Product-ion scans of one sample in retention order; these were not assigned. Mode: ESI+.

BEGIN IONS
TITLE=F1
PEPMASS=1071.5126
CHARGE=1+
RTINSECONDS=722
155.1705 5
169.9811 4
271.0454 5
286.2353 6
299.1965 19
333.8376 5
347.6551 5
362.6758 5
461.2499 15
503.2622 100
547.2516 80
730.5988 6
END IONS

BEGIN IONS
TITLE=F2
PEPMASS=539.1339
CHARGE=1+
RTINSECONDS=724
255.0650 42
285.0395 4
285.0755 98
361.0703 8
387.0845 4
399.0860 100
400.0941 85
END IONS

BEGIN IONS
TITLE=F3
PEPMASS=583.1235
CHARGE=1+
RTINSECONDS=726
151.0388 100
299.2383 5
405.0994 5
493.1315 12
509.1255 9
537.1219 31
565.1182 8
END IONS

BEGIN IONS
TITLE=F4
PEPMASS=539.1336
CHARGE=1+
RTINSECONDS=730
269.0475 6
269.0807 100
271.0598 24
399.0864 91
400.0943 89
539.1293 48
END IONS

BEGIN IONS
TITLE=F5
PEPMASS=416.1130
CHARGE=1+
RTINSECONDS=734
121.0279 100
268.0962 5
281.0688 6
296.0915 19
372.0995 7
END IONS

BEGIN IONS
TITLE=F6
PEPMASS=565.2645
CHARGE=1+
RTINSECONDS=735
122.0780 5
127.0391 5
149.1550 5
161.1330 7
181.7940 6
193.1214 10
228.2802 5
235.1029 5
243.2104 100
253.1968 6
271.2049 12
317.1720 22
544.6894 6
END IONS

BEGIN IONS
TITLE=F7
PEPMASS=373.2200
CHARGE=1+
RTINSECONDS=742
173.5123 50
258.4723 5
313.1987 17
373.2194 100
END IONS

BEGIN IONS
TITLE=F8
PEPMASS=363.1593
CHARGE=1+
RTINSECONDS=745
145.9465 3
268.9796 3
307.0960 10
335.8087 3
363.1590 100
END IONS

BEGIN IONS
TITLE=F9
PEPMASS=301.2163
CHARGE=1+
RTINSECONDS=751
204.1746 100
230.1889 5
232.2060 9
END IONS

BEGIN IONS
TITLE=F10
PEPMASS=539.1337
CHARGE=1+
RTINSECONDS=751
269.0806 100
271.0600 20
399.0862 81
400.0942 72
403.0803 4
493.0940 5
539.1315 45
END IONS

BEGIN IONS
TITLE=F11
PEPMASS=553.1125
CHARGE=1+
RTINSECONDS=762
184.0735 7
271.0609 8
361.0699 16
463.4704 5
525.1191 6
538.6672 5
553.1131 100
END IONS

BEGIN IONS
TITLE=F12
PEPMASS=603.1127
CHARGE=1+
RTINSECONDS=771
153.0180 100
301.0352 11
302.0428 8
END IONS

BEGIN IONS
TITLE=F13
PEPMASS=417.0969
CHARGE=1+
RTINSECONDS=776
100.0066 5
121.0279 100
297.0756 31
402.9648 8
END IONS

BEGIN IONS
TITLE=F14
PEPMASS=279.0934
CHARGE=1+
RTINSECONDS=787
201.0465 9
219.0565 100
279.0932 71
END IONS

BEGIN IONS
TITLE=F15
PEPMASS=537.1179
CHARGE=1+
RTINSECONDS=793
126.8786 3
184.0728 25
185.0756 4
201.0415 3
225.7446 3
255.0642 10
282.2783 4
317.0809 5
327.0645 5
345.0756 17
439.0794 4
481.1270 5
519.1033 5
537.1176 100
END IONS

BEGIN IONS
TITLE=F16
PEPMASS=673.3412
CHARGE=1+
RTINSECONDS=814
84.0483 6
89.0522 5
145.0643 5
202.9314 5
342.7148 6
410.4136 6
511.2888 44
673.3407 100
END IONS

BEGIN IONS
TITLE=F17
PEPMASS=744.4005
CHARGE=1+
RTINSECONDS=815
98.0067 5
109.1005 14
155.1067 9
173.1172 20
229.1432 100
269.1742 14
292.1157 5
358.1754 5
373.1885 6
660.8387 5
END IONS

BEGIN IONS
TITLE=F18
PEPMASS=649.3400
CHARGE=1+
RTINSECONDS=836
159.1836 3
487.2870 37
554.1119 3
610.9629 3
649.3400 100
END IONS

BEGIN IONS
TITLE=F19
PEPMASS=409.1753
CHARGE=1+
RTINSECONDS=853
131.0421 4
140.8936 4
403.2072 5
409.1750 100
END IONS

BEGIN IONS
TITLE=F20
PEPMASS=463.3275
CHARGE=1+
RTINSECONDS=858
88.0751 12
293.1839 5
376.2597 100
END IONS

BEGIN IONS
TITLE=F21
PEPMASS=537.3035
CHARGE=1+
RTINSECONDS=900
224.7380 4
281.2955 18
282.2790 100
299.3071 11
329.0757 5
331.2904 5
349.3916 4
537.3029 71
END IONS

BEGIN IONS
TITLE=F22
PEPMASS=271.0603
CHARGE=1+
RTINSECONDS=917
99.5482 2
101.7387 2
143.3625 2
147.6064 2
173.5005 18
173.5196 11
191.9813 2
271.0600 100
END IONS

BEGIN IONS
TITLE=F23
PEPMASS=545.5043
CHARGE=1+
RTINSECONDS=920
88.0725 5
98.0051 4
123.1163 75
250.8345 4
299.8760 5
348.6730 5
406.3695 13
472.4150 100
545.5046 50
END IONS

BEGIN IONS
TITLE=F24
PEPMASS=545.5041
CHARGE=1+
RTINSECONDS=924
81.0695 5
123.1163 48
253.8734 4
321.9690 5
336.1016 4
406.3686 17
472.4149 100
500.7944 5
545.5048 37
END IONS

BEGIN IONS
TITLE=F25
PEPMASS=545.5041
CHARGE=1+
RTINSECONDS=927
100.1110 5
115.0038 5
123.1163 62
150.8090 6
160.7991 5
256.8239 6
406.3694 18
439.6935 5
472.4148 100
545.5045 47
END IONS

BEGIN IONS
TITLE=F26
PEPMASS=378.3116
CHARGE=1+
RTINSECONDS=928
90.5392 5
100.3005 5
107.6979 6
173.4981 10
173.5162 28
217.4260 5
333.2536 100
END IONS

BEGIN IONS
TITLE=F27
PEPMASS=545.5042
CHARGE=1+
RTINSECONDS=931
113.0700 5
123.1164 50
406.3666 22
472.4153 100
545.5036 38
END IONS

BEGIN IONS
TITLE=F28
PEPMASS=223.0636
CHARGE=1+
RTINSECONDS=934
88.2281 6
145.8384 7
173.5073 100
202.3370 7
END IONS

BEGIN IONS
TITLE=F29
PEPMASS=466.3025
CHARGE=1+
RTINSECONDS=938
235.1172 6
236.1277 6
291.1939 100
375.2514 25
END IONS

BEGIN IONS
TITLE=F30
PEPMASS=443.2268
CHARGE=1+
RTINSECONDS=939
241.1387 5
396.2263 6
443.2271 100
END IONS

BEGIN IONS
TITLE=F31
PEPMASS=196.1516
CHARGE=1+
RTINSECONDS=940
80.9998 20
81.0695 16
91.0569 100
93.0362 8
95.0154 10
96.9948 8
107.0517 9
END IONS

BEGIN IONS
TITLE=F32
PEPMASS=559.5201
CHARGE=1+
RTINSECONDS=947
123.1163 28
193.8608 4
420.3838 37
486.4305 100
559.5197 39
END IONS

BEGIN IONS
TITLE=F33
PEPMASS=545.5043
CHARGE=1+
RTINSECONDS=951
123.1163 42
406.3671 26
444.4264 5
472.4151 100
545.5047 25
END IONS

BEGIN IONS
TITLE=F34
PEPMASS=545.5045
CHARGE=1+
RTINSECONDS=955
123.1162 41
406.3676 29
472.3396 7
472.4151 100
545.5038 29
END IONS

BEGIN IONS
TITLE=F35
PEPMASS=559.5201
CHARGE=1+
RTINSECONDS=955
123.1163 32
420.3836 27
458.4365 5
486.4305 100
559.5195 29
END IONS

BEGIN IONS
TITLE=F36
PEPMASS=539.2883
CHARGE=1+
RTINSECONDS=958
82.0970 33
83.0851 43
111.0437 39
191.0005 73
245.7582 40
283.2820 100
284.2855 50
287.0087 44
313.2686 50
460.9781 40
511.5711 39
END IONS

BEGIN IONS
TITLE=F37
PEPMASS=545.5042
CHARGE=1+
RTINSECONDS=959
123.1162 34
406.3684 23
472.4152 100
545.5051 29
END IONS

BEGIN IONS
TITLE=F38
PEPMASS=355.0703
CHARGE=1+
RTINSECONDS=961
88.0450 5
91.0568 43
109.1010 8
268.9784 26
285.0096 100
303.0197 10
END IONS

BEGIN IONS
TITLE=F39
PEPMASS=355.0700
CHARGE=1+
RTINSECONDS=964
91.0568 52
266.9988 6
268.9785 21
285.0094 100
303.0201 14
END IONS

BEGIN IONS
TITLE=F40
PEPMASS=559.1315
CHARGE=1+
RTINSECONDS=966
123.1161 28
217.1052 4
225.2730 5
231.2605 5
233.1891 10
276.3212 6
277.2166 6
338.0903 5
420.3831 28
486.4308 99
559.1318 100
END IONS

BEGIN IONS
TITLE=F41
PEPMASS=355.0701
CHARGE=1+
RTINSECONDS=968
91.0569 59
176.1636 4
266.9981 4
268.9781 24
278.9669 4
285.0096 100
303.0194 15
END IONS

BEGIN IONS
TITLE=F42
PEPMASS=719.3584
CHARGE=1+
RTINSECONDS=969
239.0460 8
337.0232 38
393.0864 47
469.1157 14
525.1802 78
581.2428 100
END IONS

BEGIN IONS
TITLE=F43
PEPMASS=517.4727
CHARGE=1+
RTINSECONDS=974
81.0691 4
123.1159 69
378.3362 15
444.3835 100
517.4731 47
END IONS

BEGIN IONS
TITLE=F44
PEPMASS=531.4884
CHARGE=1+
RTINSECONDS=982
123.1159 33
392.3514 26
430.4011 5
458.3983 100
531.4875 30
END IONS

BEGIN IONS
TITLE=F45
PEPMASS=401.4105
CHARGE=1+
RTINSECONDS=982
81.0695 49
83.0853 50
95.0851 100
97.1009 64
109.1006 49
114.0912 49
123.1155 31
149.1321 55
163.1478 46
303.3031 66
315.8936 30
321.3160 60
338.3421 79
391.0112 30
END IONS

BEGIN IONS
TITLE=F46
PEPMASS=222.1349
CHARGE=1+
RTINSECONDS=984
98.0000 6
101.1198 6
121.0284 8
139.8155 6
144.9800 6
149.0229 100
208.1423 10
END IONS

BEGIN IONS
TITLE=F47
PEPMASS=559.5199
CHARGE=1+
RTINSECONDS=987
123.1163 34
154.0872 4
395.9547 5
420.3835 30
467.5048 4
486.4309 100
559.5190 52
END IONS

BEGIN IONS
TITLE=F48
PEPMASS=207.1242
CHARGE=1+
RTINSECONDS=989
98.9608 7
102.9556 7
115.9636 100
116.9715 89
133.9743 25
END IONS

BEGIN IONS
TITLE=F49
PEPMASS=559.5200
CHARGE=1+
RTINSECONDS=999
86.0322 5
104.0876 5
123.1162 25
181.1449 5
253.7455 5
420.3834 26
454.2104 7
486.4306 100
559.5184 51
END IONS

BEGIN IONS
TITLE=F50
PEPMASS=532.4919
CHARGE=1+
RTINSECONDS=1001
92.0888 5
123.1164 51
394.3673 24
459.4050 7
460.4134 100
END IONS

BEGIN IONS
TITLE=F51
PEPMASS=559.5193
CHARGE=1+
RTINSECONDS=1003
102.8696 5
123.1163 30
254.9886 4
276.0062 5
347.9359 5
420.3837 19
439.7786 5
486.4309 100
534.0628 5
559.5189 78
END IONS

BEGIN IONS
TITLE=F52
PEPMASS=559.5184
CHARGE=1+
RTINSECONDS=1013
123.1162 23
214.1104 5
236.8690 5
309.0280 5
341.0843 5
411.1013 5
420.3840 18
486.4309 75
559.5188 100
END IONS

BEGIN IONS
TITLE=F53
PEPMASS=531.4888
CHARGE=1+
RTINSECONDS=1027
123.1162 26
137.0646 4
392.3517 28
458.3991 100
531.4874 28
END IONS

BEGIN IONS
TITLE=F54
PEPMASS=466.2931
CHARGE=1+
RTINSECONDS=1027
161.2106 85
332.4050 100
341.8904 100
END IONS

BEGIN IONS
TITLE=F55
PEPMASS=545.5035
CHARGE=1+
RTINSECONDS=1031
80.8871 6
109.1370 5
123.1163 38
406.3680 19
472.4151 100
545.5050 41
END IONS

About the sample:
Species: Sorghum bicolor
Acquired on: Orbitrap Fusion
Study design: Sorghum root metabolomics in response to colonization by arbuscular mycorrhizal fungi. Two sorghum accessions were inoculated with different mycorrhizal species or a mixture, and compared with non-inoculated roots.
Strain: accession PI29
Material: root
Method: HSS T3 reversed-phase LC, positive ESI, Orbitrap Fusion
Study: Sorghum Root Metabolomics
